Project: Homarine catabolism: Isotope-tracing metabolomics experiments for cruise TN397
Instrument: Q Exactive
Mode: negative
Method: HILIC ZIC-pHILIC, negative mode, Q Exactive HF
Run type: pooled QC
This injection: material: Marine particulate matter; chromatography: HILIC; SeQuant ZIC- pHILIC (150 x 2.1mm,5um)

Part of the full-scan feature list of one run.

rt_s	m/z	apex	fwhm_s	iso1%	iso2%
5	87.0189	4.7e5	6	-	-
5	67.0290	4.7e5	6	-	-
5	127.0503	4.4e5	3	-	-
5	162.0665	4.3e5	9	-	-
5	116.0244	4.3e5	7	-	-
5	101.0233	4.2e5	6	-	-
5	161.0461	4.1e5	4	-	-
5	149.0460	4.1e5	7	-	-
5	150.0301	4.0e5	3	-	-
5	88.0029	3.9e5	13	-	-
5	85.0396	3.8e5	4	-	-
5	120.0193	3.8e5	3	-	-
5	98.0349	3.6e5	4	-	-
5	134.8937	3.6e5	9	-	-
5	146.0352	3.5e5	4	-	-
5	126.0299	3.5e5	5	-	-
5	166.0615	3.4e5	4	-	-
5	129.0296	3.4e5	4	-	-
5	109.9410	3.3e5	3	-	-
5	112.0030	3.1e5	4	-	-
5	115.0390	3.0e5	7	-	-
5	141.0297	2.7e5	4	-	-
5	178.0616	2.7e5	4	-	-
5	189.0776	2.7e5	7	-	-
5	126.0186	2.5e5	5	-	-
5	153.0298	2.3e5	3	-	-
5	116.0343	2.2e5	4	-	-
5	99.0553	2.2e5	3	-	-
5	92.0324	2.1e5	5	-	-
5	135.0303	2.1e5	6	-	-
5	154.0614	2.0e5	5	-	-
5	179.0568	2.0e5	8	-	-
5	115.0139	2.0e5	6	-	-
5	187.0620	2.0e5	4	-	-
5	132.0194	1.9e5	4	-	-
5	127.0139	1.8e5	5	-	-
5	139.9372	1.7e5	10	-	-
5	115.0502	1.6e5	11	-	-
5	151.0617	1.5e5	8	-	-
5	165.0774	1.5e5	9	-	-
5	96.0192	1.5e5	6	-	-
5	92.0130	1.5e5	6	-	-
5	112.0141	1.4e5	22	-	-
5	201.0778	1.3e5	5	-	-
5	147.0302	1.3e5	4	-	-
5	165.0410	1.1e5	8	-	-
5	112.0506	1.0e5	9	-	-
6	112.9982	4.7e5	8	-	-
6	84.0192	4.6e5	7	-	-
6	175.0619	4.5e5	6	-	-
6	89.0134	3.9e5	4	-	-
6	102.0186	3.3e5	8	-	-
6	173.0461	2.2e5	6	-	-
6	139.0140	2.1e5	4	-	-
6	103.0026	2.1e5	4	-	-
6	167.0568	1.2e5	4	-	-
6	143.0353	1.1e5	19	-	-
8	115.0026	2.6e5	13	-	-
8	216.8966	1.9e5	9	-	-
8	124.0870	1.4e5	16	-	-
8	155.0355	1.2e5	10	-	-
8	188.0573	1.1e5	7	-	-
8	165.0186	1.1e5	16	-	-
8	158.0464	1.0e5	12	-	-
8	79.9562	4.1e5	46	-	-
8	314.8648	1.6e5	3	-	-
8	202.0731	1.4e5	12	-	-
9	138.0664	3.6e5	9	-	-
9	117.0181	3.2e5	14	-	-
9	336.8593	2.1e5	12	-	-
9	198.0781	2.0e5	8	-	-
9	124.9540	1.6e5	9	-	-
9	154.9179	1.6e5	10	-	-
9	190.0730	1.5e5	11	-	-
9	136.9517	1.3e5	13	-	-
9	108.0386	1.3e5	20	-	-
9	61.0046	1.2e5	19	-	-
9	97.2056	1.1e5	7	-	-
9	216.0889	1.1e5	29	-	-
9	238.8787	8.5e4	10	-	-
9	139.0616	8.0e4	8	-	-
9	134.9150	6.7e4	7	-	-
10	158.9338	4.6e5	45	-	-
10	238.8913	2.3e5	16	-	-
10	176.9319	1.6e5	10	-	-
10	180.9418	1.4e5	9	-	-
10	176.9969	1.3e5	10	-	-
10	156.0560	1.2e5	12	-	-
10	260.8734	1.1e5	8	-	-
10	142.0401	1.1e5	28	-	-
10	80.0242	8.4e4	33	-	-
10	133.9437	7.4e4	15	-	-
11	63.9994	1.2e5	28	-	-
12	96.9087	3.2e5	7	-	-
12	97.0102	1.7e5	9	-	-
12	122.9665	1.3e5	25	-	-
12	109.0506	9.6e4	9	-	-
12	176.9001	9.1e4	7	-	-
12	358.8413	6.8e4	7	-	-
13	84.9500	2.1e5	17	-	-
13	63.9914	1.9e5	21	-	-
13	214.0795	1.1e5	15	-	-
14	144.9746	1.3e5	19	-	-
14	68.0242	9.0e4	23	-	-
15	218.9050	1.7e5	14	-	-
15	256.2365	1.4e5	21	-	-
15	61.0041	9.4e4	9	-	-
15	114.9349	8.9e4	13	-	-
15	97.9720	6.3e4	7	-	-
16	61.0270	1.4e5	21	-	-
16	123.9675	6.6e4	20	-	-
17	97.0086	2.0e5	7	-	-
17	62.9842	1.3e5	13	-	-
18	199.1699	5.8e4	9	-	-
19	129.0296	7.3e4	17	-	-
20	95.0603	1.3e5	14	-	-
20	93.0447	9.4e4	6	-	-
20	174.0666	8.8e4	19	-	-
20	91.0389	7.5e4	19	-	-
20	99.0440	5.7e4	7	-	-
21	165.0775	1.4e5	15	-	-
21	113.0234	7.9e4	7	-	-
21	187.0732	6.6e4	8	-	-
21	99.0553	4.7e4	11	-	-
22	125.0347	2.6e5	6	-	-
22	80.0106	2.1e5	57	-	-
22	98.0348	1.8e5	5	-	-
22	213.0892	1.4e5	22	-	-
22	137.0460	1.4e5	8	-	-
22	166.0615	1.3e5	6	-	-
22	191.0933	1.2e5	8	-	-
22	126.0299	1.1e5	7	-	-
22	116.0343	9.8e4	7	-	-
22	204.0886	9.1e4	4	-	-
22	201.0778	9.0e4	19	-	-
22	121.0590	7.4e4	12	-	-
23	228.0888	1.1e5	14	-	-
23	151.0617	9.4e4	11	-	-
23	141.0005	7.6e4	39	-	-
24	123.0666	1.7e5	18	-	-
24	115.0502	9.0e4	5	-	-
24	168.0495	6.1e4	10	-	-
25	188.0935	9.6e4	16	-	-
25	126.0550	7.8e4	20	-	-
26	239.1057	5.1e4	14	-	-
29	119.0240	2.0e5	24	-	-
29	174.0779	1.9e5	17	-	-
29	164.0823	1.5e5	17	-	-
29	148.0620	1.5e5	29	-	-
29	164.0458	1.3e5	11	-	-
29	115.0291	1.3e5	28	-	-
29	184.0623	1.2e5	36	-	-
29	158.0716	1.2e5	17	-	-
29	183.0670	1.0e5	26	-	-
29	134.0589	1.0e5	14	-	-
29	117.0447	9.1e4	16	-	-
29	188.0571	7.9e4	14	-	-
29	119.0354	7.9e4	8	-	-
29	125.0711	7.3e4	11	-	-
29	93.0198	6.9e4	10	-	-
29	124.0871	6.1e4	13	-	-
29	176.0824	5.9e4	10	-	-
30	96.9418	1.4e5	11	-	-
30	123.9671	4.7e4	13	-	-
32	82.9598	9.1e4	10	-	-
32	97.2057	8.2e4	11	-	-
32	109.0510	5.6e4	5	-	-
32	260.8732	7.3e4	8	-	-
34	93.0447	7.1e4	8	-	-
35	112.0029	6.0e4	15	-	-
37	84.0443	5.9e4	8	-	-
38	63.9994	9.4e4	9	-	-
39	96.9087	3.1e5	10	-	-
39	97.0102	1.4e5	4	-	-
39	61.0269	1.2e5	18	-	-
39	248.7666	7.2e4	4	-	-
41	93.0083	2.9e5	6	-	-
41	140.0456	9.8e4	7	-	-
42	129.0547	8.2e4	5	-	-
43	121.0590	6.4e4	12	-	-
43	155.0355	5.9e4	8	-	-
44	235.1211	8.6e4	8	-	-
45	205.1594	1.5e5	42	-	-
45	166.9567	7.7e4	25	-	-
45	239.1400	6.2e4	11	-	-
47	176.9319	7.2e4	29	-	-
47	82.9598	7.1e4	27	-	-
50	94.0035	1.1e5	7	-	-
50	85.0396	7.7e4	13	-	-
50	196.0623	6.5e4	11	-	-
50	126.0549	5.6e4	7	-	-
50	227.0160	5.1e4	4	-	-
51	61.9981	1.4e5	40	-	-
52	139.0504	7.1e4	17	-	-
52	134.0590	7.0e4	6	-	-
53	199.1698	6.2e4	13	-	-
54	97.2057	7.3e4	17	-	-
54	125.0710	6.7e4	9	-	-
54	117.0447	7.1e4	7	-	-
54	221.1548	5.6e4	5	-	-
